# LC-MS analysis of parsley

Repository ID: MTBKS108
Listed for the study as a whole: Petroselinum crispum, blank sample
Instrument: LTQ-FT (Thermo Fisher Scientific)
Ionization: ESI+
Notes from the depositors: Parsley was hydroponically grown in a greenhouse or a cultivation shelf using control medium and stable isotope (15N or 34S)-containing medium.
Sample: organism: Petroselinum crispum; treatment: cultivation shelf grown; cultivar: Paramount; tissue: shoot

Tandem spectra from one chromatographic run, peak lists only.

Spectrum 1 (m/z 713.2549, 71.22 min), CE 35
[695.494, 100]
[694.470, 59]
[677.316, 33]
[556.787, 32]
[656.119, 30]
[624.398, 29]
[341.172, 26]
[626.136, 26]
[629.305, 24]
[573.263, 24]
[646.326, 19]
[587.968, 19]
[668.549, 18]
[551.913, 18]
[642.209, 16]
[652.014, 14]
[592.623, 14]
[517.447, 13]
[501.542, 13]
[497.049, 13]
[691.829, 13]
[683.306, 12]

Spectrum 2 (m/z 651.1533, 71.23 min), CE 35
[271.071, 100]
[519.144, 69]
[565.167, 6]
[433.137, 6]
[633.179, 4]
[475.242, 4]
[403.206, 3]
[501.268, 2]
[607.370, 1]
[632.091, 1]

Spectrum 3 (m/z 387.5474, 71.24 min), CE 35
[367.006, 100]
[369.346, 17]
[375.259, 10]
[346.033, 9]
[246.127, 7]
[247.134, 5]
[279.284, 4]
[360.383, 3]
[379.288, 3]
[190.995, 3]
[351.367, 3]
[370.371, 2]
[358.404, 2]
[341.356, 2]
[221.041, 2]
[359.215, 2]
[263.813, 2]
[357.266, 2]
[378.339, 2]
[346.996, 2]
[345.212, 1]
[287.819, 1]

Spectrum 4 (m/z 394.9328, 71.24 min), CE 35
[377.285, 100]
[146.972, 23]
[376.261, 12]
[154.962, 5]
[351.174, 5]
[359.355, 4]
[374.359, 4]
[156.147, 4]
[337.389, 4]
[385.344, 4]
[291.145, 4]
[217.067, 4]
[287.263, 3]
[294.916, 3]
[335.354, 3]
[247.251, 3]
[305.305, 3]
[339.235, 3]
[365.177, 2]
[278.931, 2]
[348.319, 2]
[349.294, 2]

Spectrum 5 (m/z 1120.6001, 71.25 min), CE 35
[1076.811, 100]
[957.871, 74]
[1001.763, 48]
[951.922, 26]
[1045.625, 25]
[958.501, 23]
[990.280, 22]
[972.497, 18]
[1061.550, 15]
[1015.682, 15]
[987.687, 14]
[1071.079, 14]
[841.817, 12]
[1101.810, 12]
[1042.317, 7]
[569.911, 7]
[993.560, 7]
[696.513, 6]
[984.795, 5]
[1029.456, 4]

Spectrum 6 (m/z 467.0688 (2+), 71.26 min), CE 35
[359.174, 100]
[367.453, 4]
[379.213, 2]
[368.328, 2]
[369.242, 2]
[372.024, 1]
[344.084, 1]

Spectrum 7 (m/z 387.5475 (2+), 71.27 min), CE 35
[367.078, 100]
[369.232, 16]
[246.105, 9]
[375.226, 9]
[375.874, 5]
[345.970, 4]
[247.230, 4]
[378.501, 3]
[351.305, 2]
[342.035, 2]
[337.208, 2]
[527.226, 2]
[206.842, 2]
[357.507, 2]
[279.372, 2]
[288.772, 2]
[278.672, 2]
[263.216, 2]
[377.049, 2]
[503.405, 2]
[273.183, 2]
[314.894, 2]

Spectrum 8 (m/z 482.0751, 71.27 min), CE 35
[374.194, 100]
[359.196, 10]
[358.412, 2]
[394.120, 2]
[382.426, 2]
[383.307, 2]
[386.157, 1]
[387.435, 1]

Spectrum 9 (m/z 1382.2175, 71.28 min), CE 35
[1277.973, 100]
[1283.101, 98]
[1303.044, 90]
[1361.392, 75]
[1229.685, 51]

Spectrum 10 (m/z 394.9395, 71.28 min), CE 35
[377.272, 100]
[146.938, 38]
[247.073, 9]
[353.046, 7]
[358.408, 7]
[386.283, 7]
[286.050, 6]
[216.944, 6]
[155.057, 5]
[359.268, 4]
[337.155, 4]
[291.200, 4]
[287.090, 4]
[350.851, 4]
[354.044, 4]
[335.192, 4]
[338.218, 4]
[348.293, 3]
[366.712, 3]
[263.309, 3]
[374.300, 3]
[349.212, 3]

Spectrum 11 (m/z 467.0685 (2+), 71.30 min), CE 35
[359.111, 100]
[359.788, 16]
[367.460, 5]
[368.351, 3]
[379.344, 2]
[369.310, 2]
[344.087, 1]

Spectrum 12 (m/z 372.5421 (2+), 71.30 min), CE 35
[351.995, 100]
[330.975, 7]
[354.220, 6]
[360.980, 4]
[360.196, 4]
[355.183, 4]
[358.161, 3]
[264.080, 2]
[364.463, 2]
[356.282, 1]
[264.880, 1]
[345.064, 1]
[363.328, 1]
[337.183, 1]

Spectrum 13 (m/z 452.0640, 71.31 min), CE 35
[344.237, 100]
[352.764, 24]
[354.230, 4]
[351.977, 4]
[355.259, 4]
[364.322, 3]
[356.150, 2]

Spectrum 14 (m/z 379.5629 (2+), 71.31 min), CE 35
[361.347, 100]
[307.192, 34]
[338.017, 31]
[362.311, 26]
[369.932, 23]
[255.852, 19]
[256.752, 17]
[247.132, 16]
[339.006, 16]
[321.344, 15]
[241.163, 15]
[363.975, 14]
[217.058, 14]
[333.151, 12]
[270.959, 11]
[337.013, 10]
[349.445, 10]
[264.328, 9]
[351.232, 7]
[166.926, 7]
[244.931, 7]
[356.736, 7]

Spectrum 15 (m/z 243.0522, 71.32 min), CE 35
[230.116, 100]
[236.157, 84]
[187.980, 50]
[238.748, 35]
[228.057, 26]
[215.986, 25]
[223.121, 22]
[217.156, 16]
[231.090, 10]
[156.151, 9]
[206.129, 8]
[232.069, 8]
[172.980, 7]
[207.224, 6]
[237.095, 6]
[174.080, 5]
[203.020, 5]
[213.992, 5]
[240.235, 5]
[198.058, 5]
[77.018, 4]
[184.179, 3]

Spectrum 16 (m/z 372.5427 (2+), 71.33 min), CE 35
[352.179, 100]
[351.548, 18]
[360.078, 9]
[360.789, 7]
[354.317, 6]
[331.108, 5]
[355.168, 4]
[357.999, 4]
[364.349, 2]
[326.211, 1]
[330.320, 1]
[272.862, 1]
[362.866, 1]
[264.948, 1]
[337.434, 1]
[216.007, 1]
[217.089, 1]

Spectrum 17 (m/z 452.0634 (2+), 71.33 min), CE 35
[344.229, 100]
[352.738, 25]
[364.615, 3]
[354.357, 3]
[355.343, 2]
[356.037, 1]

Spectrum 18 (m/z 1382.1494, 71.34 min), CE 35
[1363.376, 100]
[1335.638, 100]
[1367.401, 90]
[435.311, 61]
[1337.875, 59]
[1238.055, 57]
[711.838, 37]
[722.715, 21]
[1312.849, 18]
[1309.305, 15]
[704.068, 14]

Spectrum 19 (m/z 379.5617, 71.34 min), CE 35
[361.275, 100]
[307.165, 43]
[338.100, 23]
[362.293, 20]
[256.264, 15]
[351.083, 15]
[271.183, 14]
[333.140, 14]
[339.078, 13]
[337.363, 11]
[321.272, 11]
[363.809, 10]
[297.088, 9]
[216.943, 8]
[305.231, 8]
[251.185, 7]
[334.397, 7]
[286.049, 7]
[335.267, 6]
[371.917, 6]
[356.932, 6]
[148.951, 5]

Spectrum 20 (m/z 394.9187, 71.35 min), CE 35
[377.275, 100]
[147.031, 19]
[376.269, 13]
[287.201, 9]
[374.013, 8]
[286.194, 6]
[156.028, 6]
[353.128, 6]
[271.981, 6]
[386.181, 5]
[291.153, 4]
[335.196, 4]
[154.956, 4]
[351.178, 4]
[251.200, 4]
[348.189, 3]
[336.150, 3]
[283.249, 3]
[216.895, 3]
[363.125, 3]
[385.235, 3]
[309.166, 2]

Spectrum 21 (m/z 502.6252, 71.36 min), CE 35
[488.163, 100]
[394.304, 49]
[484.263, 34]
[485.174, 24]
[268.183, 21]
[487.512, 20]
[277.062, 12]
[287.237, 10]
[277.851, 8]
[495.935, 7]
[379.134, 7]
[286.054, 7]
[395.303, 7]
[390.147, 5]
[403.459, 5]
[217.071, 5]
[182.943, 5]
[359.184, 5]
[443.180, 5]
[459.332, 4]
[360.200, 4]
[444.346, 4]

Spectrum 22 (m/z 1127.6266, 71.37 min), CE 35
[1062.634, 100]
[729.862, 65]
[1086.295, 59]
[1109.835, 56]
[1090.649, 50]
[1004.392, 37]
[1080.638, 35]
[429.139, 31]
[1075.342, 30]
[942.356, 27]
[1068.221, 25]
[935.560, 22]
[857.387, 21]
[926.562, 16]
[933.484, 11]

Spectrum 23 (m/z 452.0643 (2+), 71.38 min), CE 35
[344.171, 100]
[344.862, 31]
[352.810, 27]
[353.967, 5]
[364.268, 4]
[356.060, 3]
[354.945, 3]
[351.902, 1]

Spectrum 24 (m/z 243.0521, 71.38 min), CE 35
[230.103, 100]
[236.299, 57]
[188.010, 43]
[215.988, 41]
[223.037, 22]
[173.015, 19]
[217.100, 12]
[227.914, 12]
[237.090, 10]
[214.018, 7]
[229.168, 7]
[189.067, 5]
[174.114, 2]
[234.210, 2]
[205.885, 2]
[226.256, 2]
[203.129, 2]
[232.225, 2]
[201.116, 1]
[208.770, 1]

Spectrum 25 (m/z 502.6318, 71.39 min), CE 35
[488.037, 100]
[394.398, 67]
[484.311, 40]
[268.167, 26]
[485.425, 18]
[379.057, 17]
[395.246, 16]
[287.077, 14]
[286.134, 10]
[456.283, 9]
[303.848, 8]
[269.113, 8]
[361.028, 7]
[447.206, 7]
[459.218, 7]
[405.291, 6]
[359.365, 6]
[446.149, 6]
[486.547, 5]
[375.159, 5]
[389.246, 5]
[471.994, 5]

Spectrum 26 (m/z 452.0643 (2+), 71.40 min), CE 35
[344.299, 100]
[352.793, 24]
[355.949, 4]
[345.253, 3]
[354.054, 3]
[354.888, 3]
[364.310, 2]
[351.926, 2]
[365.048, 1]
[356.877, 1]

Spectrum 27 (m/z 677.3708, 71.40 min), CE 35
[659.171, 100]
[662.530, 20]
[631.342, 18]
[660.123, 17]
[641.729, 16]
[568.503, 16]
[645.142, 16]
[411.382, 13]
[554.795, 12]
[347.381, 12]
[246.125, 12]
[545.488, 12]
[658.121, 11]
[668.625, 11]
[606.465, 10]
[329.223, 10]
[561.168, 10]
[461.019, 9]
[286.831, 9]
[553.307, 9]
[560.474, 9]
[498.378, 9]

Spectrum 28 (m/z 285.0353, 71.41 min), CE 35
[272.818, 100]
[267.206, 25]
[271.832, 22]
[243.952, 18]
[266.286, 11]
[261.921, 6]
[241.033, 5]
[239.040, 5]
[258.214, 4]
[257.241, 4]
[225.117, 4]
[255.156, 3]
[227.177, 3]
[197.132, 3]
[243.101, 2]
[270.250, 2]
[120.025, 2]
[237.230, 2]
[211.141, 2]
[226.011, 2]
[249.282, 2]
[187.095, 2]

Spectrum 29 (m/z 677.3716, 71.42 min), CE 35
[658.875, 100]
[659.499, 37]
[515.358, 30]
[645.358, 26]
[632.487, 25]
[641.590, 19]
[462.328, 17]
[551.350, 16]
[346.954, 15]
[589.649, 14]
[311.382, 11]
[567.922, 11]
[232.084, 9]
[596.971, 8]
[491.192, 8]
[519.423, 8]
[247.255, 8]
[431.239, 8]
[580.777, 7]
[633.370, 7]
[627.485, 7]
[575.470, 7]

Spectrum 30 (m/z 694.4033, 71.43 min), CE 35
[591.912, 100]
[676.400, 100]
[677.026, 90]
[675.641, 66]
[522.382, 63]
[661.371, 58]
[521.480, 55]
[386.416, 55]
[454.523, 47]
[550.365, 45]
[627.070, 42]
[458.437, 42]
[483.127, 40]
[562.147, 39]
[314.248, 38]
[462.883, 38]
[644.266, 37]
[669.330, 37]
[650.041, 34]
[303.171, 33]
[573.369, 31]
[549.632, 30]

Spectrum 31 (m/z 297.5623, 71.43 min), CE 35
[292.207, 100]
[257.048, 31]
[279.192, 30]
[274.987, 11]
[216.163, 8]
[265.228, 7]
[256.039, 6]
[292.897, 6]
[269.127, 5]
[283.257, 5]
[280.213, 4]
[237.166, 3]
[261.253, 3]
[255.285, 3]
[223.201, 2]
[135.873, 2]
[281.191, 2]
[288.340, 2]
[251.150, 2]
[217.098, 2]
[270.200, 2]
[211.230, 2]

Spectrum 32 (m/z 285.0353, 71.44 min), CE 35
[267.199, 100]
[244.083, 50]
[266.127, 29]
[270.196, 26]
[271.817, 20]
[254.907, 18]
[239.108, 17]
[240.982, 16]
[243.223, 15]
[249.149, 13]
[258.177, 13]
[262.016, 12]
[257.222, 10]
[172.062, 7]
[95.052, 7]
[276.226, 7]
[223.035, 7]
[176.941, 7]
[224.215, 6]
[211.091, 6]
[248.212, 6]
[283.248, 5]

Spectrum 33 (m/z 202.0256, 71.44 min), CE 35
[175.009, 100]
[174.048, 11]
[146.970, 5]

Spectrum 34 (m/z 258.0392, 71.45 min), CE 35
[240.212, 100]
[239.163, 83]
[217.057, 71]
[238.083, 58]
[230.131, 52]
[237.152, 40]
[229.278, 40]
[250.804, 34]
[234.927, 16]
[241.122, 12]
[199.971, 10]
[214.177, 10]
[244.108, 9]
[197.926, 9]
[216.175, 9]
[174.026, 9]
[188.003, 8]
[159.161, 8]
[157.062, 7]
[197.204, 7]
[210.068, 7]
[211.234, 7]

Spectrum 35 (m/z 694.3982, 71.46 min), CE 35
[676.688, 100]
[675.628, 69]
[570.607, 60]
[595.628, 56]
[497.145, 50]
[657.556, 47]
[522.310, 36]
[524.714, 31]
[330.275, 30]
[453.506, 25]
[633.668, 25]
[659.187, 24]
[521.311, 22]
[450.545, 22]
[550.424, 21]
[576.552, 20]
[554.474, 20]
[385.407, 19]
[620.151, 17]
[618.168, 16]
[666.536, 15]
[401.374, 15]

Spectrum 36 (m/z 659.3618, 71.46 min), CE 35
[443.392, 100]
[479.366, 90]
[335.254, 83]
[461.376, 78]
[369.335, 54]
[497.449, 51]
[641.315, 42]
[351.359, 39]
[419.250, 33]
[377.282, 31]
[627.128, 29]
[303.278, 26]
[387.425, 26]
[405.308, 22]
[425.455, 21]
[327.370, 19]
[315.324, 17]
[323.302, 15]
[261.271, 15]
[301.342, 15]
[413.204, 14]
[341.363, 14]

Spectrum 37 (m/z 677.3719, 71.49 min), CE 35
[660.210, 100]
[462.224, 76]
[516.445, 39]
[616.607, 24]
[418.312, 24]
[602.634, 23]
[661.075, 22]
[425.251, 19]
[646.333, 19]
[487.796, 19]
[308.339, 18]
[551.448, 16]
[544.368, 14]
[497.578, 14]
[637.096, 13]
[511.452, 13]
[515.525, 13]
[246.126, 13]
[426.118, 12]
[580.108, 12]
[404.791, 12]
[590.589, 12]

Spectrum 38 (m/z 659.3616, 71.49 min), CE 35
[443.357, 100]
[461.421, 100]
[335.288, 99]
[479.456, 94]
[641.227, 56]
[497.361, 41]
[369.294, 39]
[351.299, 38]
[387.312, 29]
[419.409, 25]
[377.409, 23]
[405.247, 19]
[303.224, 18]
[341.338, 17]
[317.327, 17]
[261.267, 16]
[327.383, 15]
[333.302, 14]
[365.304, 14]
[309.384, 13]
[389.383, 13]
[361.268, 12]

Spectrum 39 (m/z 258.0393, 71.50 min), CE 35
[240.294, 100]
[239.144, 32]
[237.024, 31]
[217.023, 25]
[229.983, 24]
[229.258, 18]
[246.035, 16]
[250.959, 12]
[234.962, 8]
[216.158, 6]
[215.041, 6]
[238.033, 6]
[245.167, 5]
[156.945, 5]
[197.032, 4]
[172.134, 4]
[77.017, 4]
[198.048, 4]
[228.073, 3]
[254.762, 3]
[159.104, 3]
[201.146, 3]

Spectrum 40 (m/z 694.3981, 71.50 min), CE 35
[677.278, 100]
[479.205, 58]
[449.395, 27]
[523.668, 19]
[481.298, 18]
[496.017, 18]
[650.067, 14]
[635.460, 12]
[532.660, 11]
[463.416, 11]
[678.461, 10]
[533.634, 10]
[671.814, 10]
[659.537, 8]
[515.540, 8]
[315.034, 8]
[522.135, 8]
[447.139, 8]
[414.272, 8]
[385.055, 8]
[285.340, 8]
[457.441, 7]

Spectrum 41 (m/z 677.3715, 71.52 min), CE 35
[659.468, 100]
[507.392, 71]
[619.501, 60]
[634.005, 60]
[660.452, 60]
[502.586, 59]
[596.776, 58]
[399.332, 49]
[343.217, 43]
[534.544, 42]
[562.432, 40]
[551.481, 39]
[658.531, 39]
[538.294, 38]
[514.364, 38]
[620.444, 36]
[609.427, 35]
[566.744, 33]
[555.632, 33]
[522.089, 29]
[539.058, 28]
[428.523, 26]

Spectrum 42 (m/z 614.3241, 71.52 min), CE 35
[596.481, 100]
[595.501, 61]
[582.002, 36]
[533.929, 33]
[381.321, 30]
[499.136, 29]
[397.299, 28]
[398.117, 28]
[578.423, 27]
[548.693, 26]
[535.093, 25]
[545.841, 25]
[583.537, 25]
[555.468, 22]
[577.504, 21]
[568.961, 20]
[569.998, 19]
[520.599, 18]
[572.704, 18]
[562.742, 17]
[286.355, 17]
[461.530, 17]

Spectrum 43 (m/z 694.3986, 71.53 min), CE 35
[677.492, 100]
[479.194, 63]
[432.220, 27]
[602.095, 23]
[323.229, 23]
[496.560, 23]
[539.474, 23]
[510.266, 21]
[595.529, 20]
[509.103, 19]
[593.697, 17]
[421.482, 16]
[475.948, 16]
[649.470, 16]
[523.718, 15]
[678.712, 15]
[461.504, 14]
[451.871, 14]
[663.389, 14]
[501.052, 13]
[659.603, 13]
[651.085, 13]

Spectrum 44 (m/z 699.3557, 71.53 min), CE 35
[537.398, 100]
[538.453, 10]
[365.215, 5]
[421.197, 4]
[347.222, 2]

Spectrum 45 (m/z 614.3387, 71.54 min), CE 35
[595.736, 100]
[596.539, 53]
[581.233, 45]
[542.057, 41]
[570.284, 33]
[578.715, 32]
[429.237, 31]
[567.569, 31]
[398.131, 31]
[555.352, 30]
[554.651, 29]
[569.409, 28]
[568.177, 27]
[553.336, 27]
[599.315, 26]
[563.556, 26]
[605.050, 25]
[480.432, 24]
[441.361, 20]
[523.210, 20]
[597.364, 20]
[504.832, 19]

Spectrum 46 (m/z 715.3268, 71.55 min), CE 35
[321.061, 100]
[697.429, 86]
[455.272, 84]
[553.554, 84]
[696.314, 80]
[499.059, 53]
[293.093, 46]
[497.701, 37]
[552.516, 36]
[423.090, 34]
[473.489, 31]
[267.118, 30]
[585.361, 28]
[529.388, 28]
[669.639, 27]
[601.524, 25]
[665.902, 25]
[679.588, 25]
[597.741, 25]
[639.982, 24]
[687.506, 23]
[520.555, 23]

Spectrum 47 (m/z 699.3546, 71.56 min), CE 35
[537.439, 100]
[538.448, 12]
[365.158, 8]
[421.194, 3]
[347.072, 3]
[617.284, 1]

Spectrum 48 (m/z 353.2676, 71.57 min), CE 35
[261.195, 100]
[335.270, 55]
[243.152, 36]
[253.188, 11]
[279.252, 10]
[317.288, 8]
[173.155, 5]
[163.148, 5]
[345.068, 5]
[263.326, 5]
[245.207, 4]
[177.168, 4]
[149.039, 3]
[147.154, 3]
[187.219, 3]
[123.166, 3]
[161.170, 3]
[135.124, 2]
[159.071, 2]
[145.038, 2]
[191.029, 2]
[120.999, 2]

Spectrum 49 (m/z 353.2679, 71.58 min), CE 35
[261.231, 100]
[335.278, 55]
[243.173, 33]
[244.765, 19]
[253.176, 12]
[244.046, 10]
[279.219, 10]
[163.115, 6]
[173.136, 6]
[317.282, 4]
[177.199, 4]
[263.297, 4]
[345.004, 3]
[159.126, 3]
[161.001, 3]
[149.018, 3]
[187.140, 3]
[233.242, 2]
[121.068, 2]
[123.111, 2]
[165.058, 2]
[215.112, 2]

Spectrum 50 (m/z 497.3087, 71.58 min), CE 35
[335.365, 100]
[479.312, 44]
[461.397, 35]
[443.350, 35]
[261.250, 22]
[351.329, 20]
[369.376, 18]
[405.355, 11]
[333.321, 10]
[243.295, 10]
[389.263, 8]
[315.379, 8]
[387.316, 8]
[317.284, 8]
[419.294, 8]
[327.254, 7]
[345.173, 7]
[377.461, 7]
[259.241, 7]
[173.132, 6]
[201.093, 6]
[271.262, 6]

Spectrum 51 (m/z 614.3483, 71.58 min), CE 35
[596.509, 100]
[595.443, 70]
[398.290, 34]
[587.564, 29]
[582.258, 28]
[569.434, 26]
[581.515, 21]
[553.559, 19]
[585.409, 18]
[570.302, 17]
[472.260, 17]
[567.659, 16]
[506.532, 15]
[555.214, 15]
[605.367, 15]
[440.758, 15]
[480.475, 14]
[287.302, 14]
[516.210, 14]
[479.336, 14]
[505.923, 13]
[451.467, 13]

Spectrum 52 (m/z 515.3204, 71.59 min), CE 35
[497.319, 100]
[406.992, 26]
[217.143, 24]
[369.320, 20]
[461.411, 18]
[358.666, 18]
[479.161, 17]
[415.142, 16]
[474.001, 16]
[389.086, 16]
[493.584, 15]
[423.429, 15]
[441.483, 13]
[505.501, 12]
[471.216, 11]
[353.377, 10]
[498.174, 10]
[437.304, 9]
[491.960, 9]
[472.315, 9]
[413.377, 8]
[414.339, 8]

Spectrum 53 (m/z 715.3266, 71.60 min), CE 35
[696.441, 100]
[553.527, 99]
[321.064, 92]
[455.265, 84]
[552.697, 67]
[697.322, 65]
[293.167, 55]
[407.493, 45]
[437.270, 40]
[285.335, 31]
[647.780, 31]
[670.972, 30]
[585.585, 27]
[682.271, 26]
[612.504, 26]
[442.440, 25]
[447.442, 24]
[561.162, 23]
[261.236, 22]
[653.057, 21]
[551.860, 21]
[668.665, 19]

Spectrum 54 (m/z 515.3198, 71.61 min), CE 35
[497.268, 100]
[479.461, 25]
[358.159, 17]
[407.079, 15]
[461.513, 10]
[353.240, 9]
[405.435, 9]
[472.105, 6]
[443.330, 6]
[349.377, 6]
[446.849, 5]
[351.019, 5]
[283.221, 5]
[498.089, 5]
[217.091, 5]
[471.131, 5]
[315.289, 5]
[305.339, 5]
[411.197, 4]
[391.853, 4]
[381.456, 4]
[389.215, 4]

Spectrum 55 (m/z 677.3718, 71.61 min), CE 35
[463.080, 100]
[661.508, 82]
[660.468, 72]
[501.582, 49]
[371.221, 41]
[283.081, 40]
[670.280, 31]
[517.407, 28]
[649.413, 27]
[663.294, 26]
[505.396, 22]
[643.219, 21]
[535.817, 20]
[549.336, 19]
[593.653, 18]
[544.190, 17]
[522.581, 16]
[560.511, 16]
[616.490, 16]
[582.021, 14]
[623.672, 14]
[482.425, 12]

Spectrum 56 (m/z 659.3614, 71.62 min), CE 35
[335.272, 100]
[443.389, 87]
[479.399, 79]
[461.377, 67]
[369.376, 45]
[462.388, 35]
[444.370, 31]
[480.451, 29]
[336.266, 27]
[377.438, 27]
[497.388, 23]
[387.396, 22]
[351.354, 18]
[378.458, 17]
[327.330, 14]
[419.361, 14]
[641.451, 14]
[261.130, 13]
[498.382, 13]
[309.276, 13]
[271.217, 13]
[333.356, 12]

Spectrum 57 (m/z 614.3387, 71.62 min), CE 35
[595.484, 100]
[596.481, 36]
[569.243, 25]
[398.258, 18]
[501.479, 15]
[495.357, 14]
[559.403, 13]
[597.500, 13]
[462.353, 12]
[491.007, 12]
[477.140, 10]
[327.004, 10]
[591.413, 10]
[573.408, 9]
[339.284, 9]
[473.175, 9]
[448.318, 9]
[578.594, 9]
[582.714, 8]
[583.484, 8]
[411.034, 7]
[308.192, 7]

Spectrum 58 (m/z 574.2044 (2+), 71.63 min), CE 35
[466.229, 100]
[556.383, 33]
[555.400, 32]
[358.214, 29]
[465.540, 17]
[411.421, 14]
[357.142, 11]
[474.243, 9]
[715.428, 9]
[477.930, 9]
[500.002, 9]
[532.478, 8]
[513.467, 8]
[409.273, 8]
[489.408, 8]
[301.061, 7]
[557.432, 7]
[421.206, 6]
[304.293, 6]
[376.374, 6]
[533.262, 6]
[207.096, 6]

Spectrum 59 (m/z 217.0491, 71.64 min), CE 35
[202.972, 100]
[202.014, 67]
[174.058, 12]
[172.995, 10]
[190.037, 3]
[146.013, 1]
[162.088, 1]
[145.029, 1]
[188.933, 1]
[160.960, 1]
[118.047, 1]

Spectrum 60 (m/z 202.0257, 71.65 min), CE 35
[174.019, 100]
[145.904, 4]

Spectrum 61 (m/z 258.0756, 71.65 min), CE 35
[240.253, 100]
[239.152, 10]
[236.803, 4]
[216.974, 3]
[230.108, 3]
[229.107, 3]
[237.740, 3]
[212.072, 2]
[159.016, 2]
[82.916, 2]
[246.975, 1]
[234.918, 1]
[214.200, 1]
[179.198, 1]

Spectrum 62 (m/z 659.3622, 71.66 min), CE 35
[443.354, 100]
[461.383, 87]
[479.269, 83]
[335.229, 71]
[444.399, 53]
[497.312, 46]
[369.335, 43]
[377.389, 41]
[351.317, 38]
[480.386, 37]
[462.445, 33]
[336.237, 27]
[370.241, 19]
[419.423, 19]
[642.451, 17]
[333.287, 17]
[425.321, 17]
[261.318, 15]
[378.390, 14]
[243.128, 14]
[345.390, 14]
[405.345, 13]

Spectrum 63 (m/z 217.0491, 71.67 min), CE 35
[203.017, 100]
[202.023, 78]
[173.999, 13]
[173.028, 9]
[190.138, 3]
[117.120, 2]
[189.116, 2]
[162.052, 2]
[204.044, 1]
[145.055, 1]
[161.087, 1]
[118.037, 1]
